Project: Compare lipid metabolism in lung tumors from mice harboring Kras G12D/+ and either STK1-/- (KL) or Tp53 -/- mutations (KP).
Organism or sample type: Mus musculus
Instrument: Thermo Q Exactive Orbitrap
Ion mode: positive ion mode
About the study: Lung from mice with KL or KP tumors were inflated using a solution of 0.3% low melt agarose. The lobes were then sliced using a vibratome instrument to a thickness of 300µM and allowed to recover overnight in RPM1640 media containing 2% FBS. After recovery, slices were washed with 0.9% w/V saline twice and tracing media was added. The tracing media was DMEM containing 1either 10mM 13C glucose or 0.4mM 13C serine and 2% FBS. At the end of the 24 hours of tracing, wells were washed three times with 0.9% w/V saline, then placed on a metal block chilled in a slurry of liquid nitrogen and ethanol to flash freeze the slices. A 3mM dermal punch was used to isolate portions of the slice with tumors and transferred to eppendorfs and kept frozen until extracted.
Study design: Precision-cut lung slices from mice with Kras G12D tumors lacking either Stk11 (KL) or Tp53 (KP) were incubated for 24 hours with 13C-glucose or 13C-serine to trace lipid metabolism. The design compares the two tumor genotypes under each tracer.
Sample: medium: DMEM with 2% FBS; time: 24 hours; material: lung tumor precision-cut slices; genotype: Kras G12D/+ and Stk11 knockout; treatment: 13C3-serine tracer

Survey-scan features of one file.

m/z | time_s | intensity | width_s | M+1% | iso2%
345.087 | 89 | 9.0e5 | 9 | 24 | -
344.984 | 91 | 9.5e5 | 7 | 11 | -
350.228 | 92 | 8.0e5 | 14 | 16 | -
396.009 | 93 | 7.5e5 | 14 | 12 | -
453.967 | 93 | 7.2e5 | 10 | - | -
376.732 | 95 | 1.4e6 | 9 | - | -
372.737 | 95 | 4.3e6 | 10 | - | -
338.050 | 95 | 2.3e6 | 30 | 11 | 37
370.740 | 95 | 2.2e6 | 10 | - | -
316.776 | 95 | 1.9e6 | 11 | - | -
436.687 | 95 | 8.1e5 | 12 | - | -
285.903 | 95 | 8.1e5 | 16 | - | -
256.821 | 96 | 6.8e6 | 12 | - | -
374.734 | 96 | 3.3e6 | 10 | - | -
428.699 | 96 | 2.4e6 | 9 | - | -
666.524 | 96 | 9.5e5 | 9 | - | -
430.696 | 97 | 5.1e6 | 9 | - | -
432.693 | 97 | 4.7e6 | 9 | - | -
490.652 | 97 | 3.9e6 | 9 | - | -
258.817 | 97 | 3.4e6 | 13 | - | -
488.655 | 97 | 3.2e6 | 9 | - | -
492.649 | 97 | 2.3e6 | 9 | - | -
546.613 | 97 | 2.2e6 | 9 | - | -
608.566 | 97 | 1.9e6 | 8 | - | -
312.782 | 97 | 1.8e6 | 11 | - | -
664.527 | 97 | 1.1e6 | 8 | - | -
260.814 | 97 | 7.8e5 | 13 | - | -
254.824 | 97 | 4.6e6 | 13 | - | -
314.779 | 97 | 3.0e6 | 11 | - | -
548.610 | 97 | 2.8e6 | 10 | - | -
434.690 | 97 | 2.5e6 | 9 | - | -
550.607 | 97 | 2.3e6 | 9 | - | -
604.572 | 97 | 1.4e6 | 9 | - | -
268.104 | 97 | 1.3e6 | 10 | - | -
552.604 | 97 | 1.1e6 | 9 | - | -
610.563 | 97 | 1.0e6 | 9 | - | -
606.569 | 98 | 2.2e6 | 8 | - | -
454.740 | 98 | 1.6e6 | 13 | - | -
494.646 | 98 | 1.1e6 | 9 | - | -
506.626 | 98 | 8.4e5 | 14 | - | -
564.584 | 98 | 7.5e5 | 12 | - | -
486.658 | 98 | 1.3e6 | 8 | - | -
514.696 | 98 | 1.1e6 | 11 | - | -
448.667 | 98 | 9.1e5 | 15 | - | -
456.738 | 99 | 1.4e6 | 12 | - | -
572.655 | 99 | 1.0e6 | 10 | - | -
616.750 | 99 | 8.9e5 | 15 | - | -
282.862 | 99 | 8.5e5 | 18 | - | -
388.711 | 99 | 7.5e5 | 17 | - | -
394.785 | 99 | 1.5e6 | 15 | - | -
512.699 | 99 | 1.2e6 | 12 | - | -
336.826 | 99 | 1.2e6 | 16 | - | -
271.964 | 99 | 1.1e6 | 23 | - | -
446.670 | 99 | 9.0e5 | 15 | - | -
630.613 | 99 | 7.4e5 | 10 | - | -
560.788 | 100 | 2.5e6 | 15 | 9 | 60
536.744 | 100 | 1.6e6 | 13 | - | -
398.779 | 100 | 1.4e6 | 15 | - | -
538.741 | 100 | 1.3e6 | 14 | - | -
596.699 | 100 | 1.2e6 | 14 | - | -
570.658 | 100 | 9.9e5 | 12 | - | -
654.658 | 100 | 9.5e5 | 13 | - | -
452.743 | 100 | 8.6e5 | 12 | - | -
652.661 | 100 | 8.6e5 | 12 | - | -
710.619 | 100 | 7.2e5 | 10 | - | -
396.782 | 100 | 2.4e6 | 14 | - | -
478.785 | 100 | 2.2e6 | 17 | - | -
338.823 | 100 | 1.4e6 | 16 | - | -
736.661 | 100 | 9.8e5 | 13 | - | -
534.747 | 100 | 8.3e5 | 16 | - | -
340.820 | 100 | 7.8e5 | 13 | - | -
420.826 | 101 | 4.0e6 | 18 | 5 | -
362.868 | 101 | 1.9e6 | 20 | - | -
476.788 | 101 | 1.6e6 | 15 | - | -
272.794 | 101 | 8.8e5 | 24 | - | -
698.753 | 101 | 8.7e5 | 16 | - | -
734.664 | 101 | 8.6e5 | 12 | - | -
261.131 | 101 | 7.6e5 | 29 | - | -
278.868 | 101 | 2.3e6 | 18 | - | -
618.747 | 101 | 1.8e6 | 14 | - | -
726.791 | 101 | 1.3e6 | 16 | - | -
504.629 | 101 | 7.2e5 | 16 | - | -
502.829 | 102 | 3.0e6 | 19 | 9 | -
302.912 | 102 | 2.3e6 | 21 | - | -
700.750 | 102 | 1.8e6 | 15 | - | -
558.791 | 102 | 1.4e6 | 17 | - | -
480.782 | 102 | 1.3e6 | 17 | - | -
676.705 | 102 | 1.3e6 | 12 | - | -
594.702 | 102 | 1.3e6 | 13 | - | -
384.915 | 102 | 5.3e6 | 24 | 7 | 70
444.871 | 102 | 5.0e6 | 20 | - | -
418.829 | 102 | 3.2e6 | 17 | - | -
608.877 | 102 | 3.0e6 | 20 | - | -
584.832 | 102 | 2.8e6 | 19 | - | -
666.835 | 102 | 2.6e6 | 19 | - | -
582.835 | 102 | 2.1e6 | 18 | - | -
360.871 | 102 | 2.0e6 | 18 | - | -
620.744 | 102 | 1.4e6 | 13 | - | -
702.747 | 102 | 1.3e6 | 15 | - | -
678.702 | 102 | 1.2e6 | 14 | - | -
574.963 | 103 | 2.2e6 | 31 | - | -
280.865 | 103 | 2.2e6 | 19 | - | -
724.794 | 103 | 2.0e6 | 16 | 13 | -
422.823 | 103 | 2.0e6 | 18 | - | -
640.794 | 103 | 1.4e6 | 16 | - | -
644.788 | 103 | 1.4e6 | 16 | - | -
606.880 | 103 | 3.2e6 | 21 | - | -
446.868 | 103 | 1.7e6 | 18 | - | -
504.827 | 103 | 1.5e6 | 19 | - | -
491.966 | 103 | 1.5e6 | 28 | - | -
722.797 | 103 | 1.2e6 | 17 | 17 | -
409.963 | 103 | 1.1e6 | 28 | - | -
442.874 | 104 | 6.0e6 | 19 | 6 | -
526.874 | 104 | 3.4e6 | 21 | 10 | 32
642.791 | 104 | 2.3e6 | 16 | - | -
664.839 | 104 | 1.9e6 | 20 | - | -
586.829 | 104 | 1.4e6 | 18 | - | -
668.832 | 104 | 1.4e6 | 17 | - | -
624.851 | 104 | 7.4e5 | 20 | - | -
434.803 | 104 | 7.0e5 | 18 | - | -
299.009 | 104 | 4.0e6 | 29 | - | -
712.927 | 104 | 2.8e6 | 23 | - | -
500.832 | 104 | 2.1e6 | 20 | - | -
748.838 | 104 | 1.8e6 | 18 | - | -
746.841 | 104 | 1.6e6 | 18 | 20 | -
458.848 | 104 | 1.2e6 | 20 | - | -
274.964 | 104 | 1.1e6 | 22 | - | -
692.877 | 104 | 7.7e5 | 20 | - | -
576.762 | 104 | 7.0e5 | 16 | - | -
524.877 | 105 | 3.7e6 | 21 | - | -
468.915 | 105 | 5.4e6 | 24 | 10 | 16
410.957 | 105 | 4.0e6 | 28 | - | -
304.909 | 105 | 1.5e6 | 23 | - | -
566.892 | 105 | 8.5e5 | 20 | - | -
467.922 | 105 | 7.8e5 | 22 | - | -
548.921 | 106 | 5.1e6 | 25 | 12 | 62
492.960 | 106 | 3.9e6 | 28 | 13 | -
690.880 | 106 | 2.4e6 | 20 | - | -
714.924 | 106 | 2.0e6 | 23 | 20 | 15
400.889 | 106 | 1.2e6 | 19 | - | -
436.800 | 106 | 1.0e6 | 20 | - | -
598.809 | 106 | 7.0e5 | 16 | - | -
326.957 | 106 | 3.2e6 | 27 | - | -
542.848 | 106 | 7.8e5 | 21 | - | -
622.854 | 106 | 7.6e5 | 19 | - | -
518.804 | 106 | 7.2e5 | 17 | - | -
402.886 | 107 | 9.4e5 | 18 | - | -
610.874 | 107 | 9.0e5 | 21 | - | -
740.768 | 107 | 7.0e5 | 17 | - | -
262.925 | 108 | 3.0e6 | 24 | - | -
688.883 | 108 | 2.6e6 | 20 | - | -
482.892 | 108 | 1.6e6 | 23 | - | -
540.851 | 108 | 8.4e5 | 20 | - | -
655.972 | 108 | 8.3e5 | 25 | - | -
328.954 | 108 | 1.2e6 | 23 | - | -
738.968 | 108 | 9.4e5 | 25 | - | -
508.934 | 108 | 8.4e5 | 23 | - | -
302.011 | 108 | 7.2e5 | 20 | - | -
630.924 | 109 | 4.2e6 | 23 | 13 | 61
460.845 | 109 | 1.2e6 | 19 | - | -
600.806 | 109 | 8.1e5 | 17 | - | -
572.966 | 110 | 7.8e6 | 29 | 13 | -
736.972 | 110 | 3.0e6 | 27 | 19 | -
298.025 | 110 | 1.3e6 | 22 | - | -
484.890 | 110 | 1.1e6 | 22 | - | -
342.931 | 110 | 7.2e5 | 27 | - | -
506.937 | 110 | 2.1e6 | 24 | 12 | -
352.004 | 110 | 1.1e6 | 41 | - | -
646.898 | 110 | 9.3e5 | 19 | - | -
426.931 | 110 | 7.7e5 | 25 | - | -
424.934 | 111 | 2.2e6 | 25 | - | -
564.895 | 111 | 1.0e6 | 21 | - | -
582.995 | 111 | 7.9e5 | 34 | - | -
654.969 | 111 | 4.4e6 | 29 | - | -
526.101 | 111 | 2.0e6 | 16 | 16 | -
392.105 | 111 | 1.8e6 | 18 | - | -
281.095 | 112 | 8.0e6 | 23 | - | -
444.098 | 112 | 2.3e6 | 18 | - | -
340.072 | 112 | 1.7e6 | 25 | - | -
598.014 | 112 | 1.6e6 | 34 | 26 | -
276.902 | 112 | 1.1e6 | 20 | - | -
680.017 | 112 | 8.4e5 | 31 | 27 | -
270.001 | 113 | 5.4e6 | 43 | 19 | -
302.074 | 113 | 4.2e6 | 20 | 9 | -
298.064 | 113 | 3.3e6 | 24 | - | -
326.056 | 113 | 2.1e6 | 26 | - | -
448.143 | 113 | 1.4e6 | 19 | - | -
433.168 | 113 | 8.7e5 | 19 | - | -
427.088 | 113 | 8.3e5 | 17 | - | -
537.195 | 113 | 4.9e6 | 20 | 18 | -
656.965 | 113 | 1.5e6 | 28 | - | -
391.121 | 113 | 1.4e6 | 18 | - | -
333.992 | 113 | 8.8e5 | 25 | - | -
378.069 | 114 | 2.3e6 | 19 | - | -
384.077 | 114 | 1.5e6 | 18 | - | -
419.153 | 114 | 1.4e6 | 17 | - | -
670.943 | 114 | 7.2e5 | 23 | - | -
679.013 | 115 | 4.4e6 | 29 | - | -
500.992 | 115 | 1.2e6 | 36 | - | -
254.983 | 115 | 1.9e6 | 42 | - | -
